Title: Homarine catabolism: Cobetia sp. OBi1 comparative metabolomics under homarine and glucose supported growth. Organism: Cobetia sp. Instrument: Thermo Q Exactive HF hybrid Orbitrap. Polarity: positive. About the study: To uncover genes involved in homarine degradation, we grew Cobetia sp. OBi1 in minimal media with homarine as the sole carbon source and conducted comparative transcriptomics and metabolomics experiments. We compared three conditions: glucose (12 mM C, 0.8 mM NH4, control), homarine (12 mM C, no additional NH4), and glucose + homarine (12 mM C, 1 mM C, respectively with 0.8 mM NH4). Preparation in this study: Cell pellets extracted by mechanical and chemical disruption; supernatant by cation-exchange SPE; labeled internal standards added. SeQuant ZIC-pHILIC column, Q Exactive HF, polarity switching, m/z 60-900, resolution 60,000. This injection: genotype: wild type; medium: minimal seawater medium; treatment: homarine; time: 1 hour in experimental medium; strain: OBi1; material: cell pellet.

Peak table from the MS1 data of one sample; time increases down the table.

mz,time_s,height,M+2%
103.087,433,3.2e4,-
163.075,433,1.7e4,-
60.058,434,4.6e4,-
91.051,434,3.0e4,-
62.982,434,2.9e4,-
104.969,434,2.9e4,-
400.888,434,1.9e4,-
136.022,434,1.3e4,-
445.165,434,1.3e4,-
216.066,434,1.2e4,-
244.118,435,1.1e4,-
99.100,435,1.0e4,-
329.280,436,2.5e4,-
123.092,436,2.1e4,-
318.300,436,1.3e4,-
85.040,436,1.0e4,-
145.985,436,7.8e4,-
172.116,436,7.4e4,-
133.105,436,2.6e4,-
130.966,436,2.6e4,-
193.095,436,2.3e4,-
90.916,436,2.0e4,-
135.011,436,1.9e4,-
423.183,436,1.8e4,-
155.118,436,1.8e4,-
438.379,436,1.6e4,-
394.353,436,1.0e4,-
115.050,436,1.0e4,-
135.077,437,5.0e4,-
180.380,437,4.9e4,-
181.646,437,4.8e4,-
150.964,437,4.0e4,-
149.953,437,3.9e4,-
178.123,437,3.2e4,-
166.059,437,2.2e4,-
106.948,437,2.1e4,-
120.091,437,2.0e4,-
112.112,437,1.9e4,-
294.952,437,1.8e4,-
114.066,437,1.6e4,-
124.459,437,1.5e4,-
111.081,437,1.5e4,-
75.094,437,1.4e4,-
144.928,437,1.3e4,-
473.264,437,1.3e4,-
429.015,437,1.2e4,-
102.128,438,5.5e4,-
156.150,438,3.8e4,-
108.927,438,3.6e4,-
104.969,438,3.1e4,-
176.139,438,3.0e4,-
313.143,438,2.3e4,-
227.021,438,1.8e4,-
236.073,438,1.8e4,-
209.013,438,1.8e4,-
798.132,438,1.5e4,-
251.223,438,1.5e4,-
165.139,438,1.4e4,-
357.098,438,1.4e4,-
172.152,438,1.0e4,-
239.065,439,7.4e4,-
141.963,439,7.3e4,-
84.058,439,5.5e4,-
163.001,439,5.2e4,-
136.994,439,5.2e4,-
99.092,439,3.4e4,-
193.002,439,3.2e4,-
145.097,439,2.6e4,-
100.087,439,2.2e4,-
92.071,439,1.6e4,-
144.102,439,1.2e4,-
84.045,439,7.2e3,-
145.994,440,6.5e4,-
133.134,440,2.8e4,-
143.979,440,2.7e4,-
136.019,440,1.6e4,-
150.027,440,1.3e4,-
131.162,441,1.9e4,-
189.020,441,1.9e4,-
185.165,441,1.5e4,-
122.097,442,6.5e4,-
158.165,442,4.1e4,-
180.784,442,1.9e4,-
123.081,442,1.8e4,-
180.833,442,1.8e4,-
396.395,442,1.6e4,-
194.998,442,1.4e4,-
67.042,442,1.1e4,-
60.058,443,5.4e4,-
191.111,443,2.5e4,-
120.056,443,2.2e4,-
165.924,443,2.0e4,-
106.066,443,1.6e4,-
286.213,443,1.2e4,-
302.306,443,1.1e4,-
89.080,444,6.4e4,-
167.922,444,2.1e4,-
147.974,445,3.3e4,-
146.082,445,3.1e4,-
98.985,445,1.5e4,-
436.342,445,1.4e4,-
162.076,445,1.3e4,-
109.101,445,1.2e4,-
110.097,445,1.2e4,-
136.022,445,1.1e4,-
315.301,445,1.0e4,-
106.053,446,4.0e4,-
399.109,446,1.9e4,-
120.081,446,1.6e4,-
123.971,446,1.6e4,-
63.064,446,1.4e4,-
68.050,446,1.1e4,-
140.082,446,1.0e4,-
93.045,447,2.4e4,-
63.081,447,2.0e4,-
207.124,447,1.4e4,-
142.869,447,1.3e4,-
244.264,447,1.2e4,-
62.073,448,6.4e4,-
124.460,448,3.8e4,-
123.742,448,3.8e4,-
144.081,448,3.0e4,-
230.140,448,1.7e4,-
260.150,448,1.4e4,-
186.953,448,1.3e4,-
180.883,448,1.2e4,-
332.185,448,1.0e4,-
122.100,448,8.6e3,-
125.110,449,4.3e4,-
159.092,449,4.1e4,-
146.060,449,2.8e4,-
133.063,449,2.0e4,-
313.176,449,1.6e4,-
193.134,449,1.4e4,-
130.065,449,1.3e4,-
179.064,449,1.0e4,-
107.090,449,9.5e3,-
125.107,450,6.3e4,-
123.999,450,1.9e4,-
285.200,450,1.6e4,-
158.081,450,1.1e4,-
61.048,450,1.1e4,-
156.138,450,9.9e3,-
147.055,451,3.9e4,-
141.114,451,3.2e4,-
124.460,451,2.9e4,-
124.027,451,2.4e4,-
227.079,451,1.7e4,-
150.027,451,1.5e4,-
337.983,451,1.4e4,-
128.107,451,1.3e4,-
186.197,451,1.1e4,-
226.211,451,1.0e4,-
681.484,451,9.1e3,-
526.431,451,7.6e3,-
228.123,451,7.4e3,-
208.116,452,7.8e4,-
191.089,452,5.6e4,-
189.074,452,4.2e4,-
124.172,452,2.0e4,-
123.998,452,1.7e4,-
244.191,452,1.1e4,-
86.084,452,8.4e3,-
132.081,453,1.6e4,-
520.355,453,1.4e4,-
215.139,453,1.3e4,-
117.066,453,1.2e4,-
233.112,453,1.2e4,-
93.058,453,1.2e4,-
171.138,453,1.1e4,-
153.091,453,8.9e3,-
115.076,453,8.9e3,-
177.055,454,5.2e4,-
211.108,454,1.5e4,-
132.056,454,1.5e4,-
173.129,454,1.1e4,-
202.217,454,1.0e4,-
85.040,454,8.6e3,-
88.087,454,7.0e3,-
157.061,455,3.0e4,-
141.066,455,9.7e3,-
314.146,455,9.2e3,-
363.917,455,8.6e3,-
167.107,455,7.9e3,-
114.055,455,7.3e3,-
432.238,456,1.4e4,-
129.139,456,1.3e4,-
168.123,456,1.0e4,-
243.207,456,9.2e3,-
84.045,456,8.4e3,-
268.104,456,4.9e4,-
114.987,456,1.4e4,-
302.305,456,1.4e4,-
241.060,456,7.8e3,-
290.086,456,7.6e3,-
133.063,457,1.5e4,-
183.149,457,1.2e4,-
145.080,457,9.6e3,-
120.066,457,7.9e3,-
176.092,457,7.2e3,-
239.149,457,7.1e3,-
187.037,458,2.9e4,-
209.019,458,1.3e4,-
288.253,458,1.0e4,-
129.066,458,9.1e3,-
559.820,458,9.0e3,-
140.986,458,8.7e3,-
113.000,459,3.4e4,-
232.095,459,2.1e4,-
141.034,459,2.0e4,-
312.888,459,1.5e4,-
164.092,459,1.3e4,-
197.112,459,1.1e4,-
365.915,459,8.5e3,-
269.088,460,2.7e4,-
310.890,463,1.8e4,-
181.997,463,7.2e3,-
605.744,464,2.1e4,-
610.699,464,8.9e3,-
140.146,465,1.4e4,-
157.097,465,1.1e4,-
312.229,465,9.1e3,-
371.327,465,8.8e3,-
148.097,465,8.0e3,-
228.232,465,7.1e3,-
153.066,466,2.2e4,-
607.742,466,1.9e4,-
137.130,466,1.6e4,-
242.223,467,3.1e4,-
318.300,467,1.0e4,-
155.118,467,9.3e3,-
506.794,467,9.1e3,-
304.187,467,8.7e3,-
438.379,467,7.6e3,-
178.058,467,7.3e3,-
314.886,467,7.0e3,-
138.136,468,5.7e4,-
106.053,468,3.5e4,-
603.746,468,1.8e4,-
92.131,468,1.6e4,-
116.985,468,1.4e4,-
508.792,468,9.6e3,-
612.698,468,7.7e3,-
608.701,468,7.2e3,-
104.107,468,6.9e3,-
93.138,469,5.8e4,-
171.049,469,1.1e4,-
144.102,469,9.3e3,-
110.097,469,7.1e3,-
313.176,471,8.3e3,-
202.144,475,7.0e3,-
168.123,477,7.9e3,-
98.060,478,6.9e4,-
96.056,478,5.8e4,-
120.056,478,4.1e4,-
97.040,478,3.5e4,-
141.000,478,3.5e4,-
85.051,478,3.1e4,-
123.055,478,3.1e4,-
84.056,478,2.6e4,-
106.066,478,1.7e4,-
126.053,478,1.7e4,-
120.081,478,1.4e4,-
123.081,478,1.4e4,-
148.112,478,1.3e4,-
137.057,478,1.2e4,-
134.096,478,1.2e4,-
121.051,478,1.1e4,-
135.067,478,1.0e4,-
256.264,478,9.2e3,-
126.078,478,9.2e3,-
153.102,478,9.1e3,-
210.058,478,9.1e3,-
122.060,478,8.5e3,-
105.069,478,8.4e3,-
272.143,478,8.0e3,-
189.135,478,7.2e3,-
136.051,478,6.9e3,-
124.087,479,5.3e4,-
113.046,479,1.4e4,-
114.066,479,9.6e3,-
70.041,479,9.2e3,-
536.165,479,8.8e3,-
164.136,479,7.7e3,-
99.056,480,4.5e4,-
97.051,480,1.3e4,-
186.185,480,1.2e4,-
220.170,480,8.1e3,-
108.045,480,7.7e3,-
392.288,480,7.4e3,-
130.050,480,7.0e3,-
126.092,481,9.4e3,-
175.054,481,7.5e3,-
709.515,481,7.3e3,-
136.112,481,7.1e3,-
141.066,482,1.3e4,-
140.057,482,1.0e4,-
199.038,483,4.7e4,-
180.982,483,1.1e4,-
197.040,484,4.9e4,-
179.064,484,9.9e3,-
106.075,484,7.5e3,-
157.170,485,2.7e4,-
119.084,485,1.5e4,-
209.013,485,1.3e4,-
107.046,485,9.9e3,-
267.155,487,1.1e4,-
208.181,487,1.0e4,-
166.059,487,9.5e3,-
438.378,487,7.3e3,-
721.506,487,7.2e3,-
178.986,488,2.7e4,-
204.087,488,2.6e4,-
142.086,488,2.0e4,-
159.076,488,1.6e4,-
126.103,488,9.0e3,-
150.091,488,8.7e3,-
123.100,488,7.7e3,-
222.097,489,1.6e4,-
86.084,489,8.8e3,-
342.107,489,7.9e3,-
110.097,489,7.4e3,-
133.063,490,1.6e4,-
172.153,490,1.3e4,-
141.983,491,8.4e3,-
124.112,491,8.3e3,-
162.076,491,7.9e3,-
126.128,492,1.5e4,-
139.988,493,2.0e4,-
337.983,493,1.2e4,-
130.123,493,7.4e3,-
259.148,494,4.9e4,-
113.048,494,2.0e4,-
235.081,494,1.5e4,-
236.073,494,1.4e4,-
186.076,494,1.3e4,-
302.146,494,1.3e4,-
400.992,494,1.3e4,-
114.128,494,1.2e4,-
140.986,494,1.0e4,-
245.090,494,1.0e4,-
473.265,494,7.7e3,-
247.084,494,7.7e3,-
291.273,494,7.0e3,-
124.897,495,5.9e4,-
123.041,495,5.3e4,-
141.139,495,3.4e4,-
282.049,495,2.3e4,-
455.181,495,2.2e4,-
140.871,495,1.6e4,-
151.012,495,1.3e4,-
369.981,495,1.2e4,-
423.183,495,1.2e4,-
115.042,495,1.2e4,-
477.163,495,1.1e4,-
335.986,495,1.0e4,-
172.110,495,7.3e3,-
384.403,495,7.1e3,-
72.045,495,7.0e3,-
164.067,496,5.5e4,-
111.067,496,4.4e4,-
94.040,496,1.2e4,-
132.077,496,1.1e4,-
104.107,496,8.7e3,-
141.051,496,8.2e3,-
126.895,497,5.7e4,-
210.197,497,3.5e4,-
207.018,497,3.2e4,-
367.983,497,1.7e4,-
140.143,497,1.3e4,-
123.081,497,1.3e4,-
138.969,497,1.2e4,-
198.149,497,9.5e3,-
312.229,497,7.3e3,-
420.122,498,1.3e4,-
63.064,498,9.2e3,-
227.016,498,7.5e3,-
125.038,498,7.4e3,-
139.018,499,2.3e4,-
160.097,499,7.3e3,-
149.971,500,2.2e4,-
117.139,500,9.4e3,-
109.081,500,8.3e3,-
180.045,500,7.1e3,-
85.040,501,7.8e3,-
226.053,501,7.4e3,-
243.154,502,2.2e4,-
100.040,502,1.2e4,-
190.013,502,8.8e3,-
166.065,502,8.6e3,-
258.118,503,6.8e4,-
162.113,503,2.6e4,-
315.158,503,1.2e4,-
226.128,503,1.1e4,-
101.060,503,7.6e3,-
125.130,504,5.1e4,-
174.039,504,4.5e4,-
197.115,504,3.3e4,-
123.081,504,1.3e4,-
176.039,504,1.2e4,-
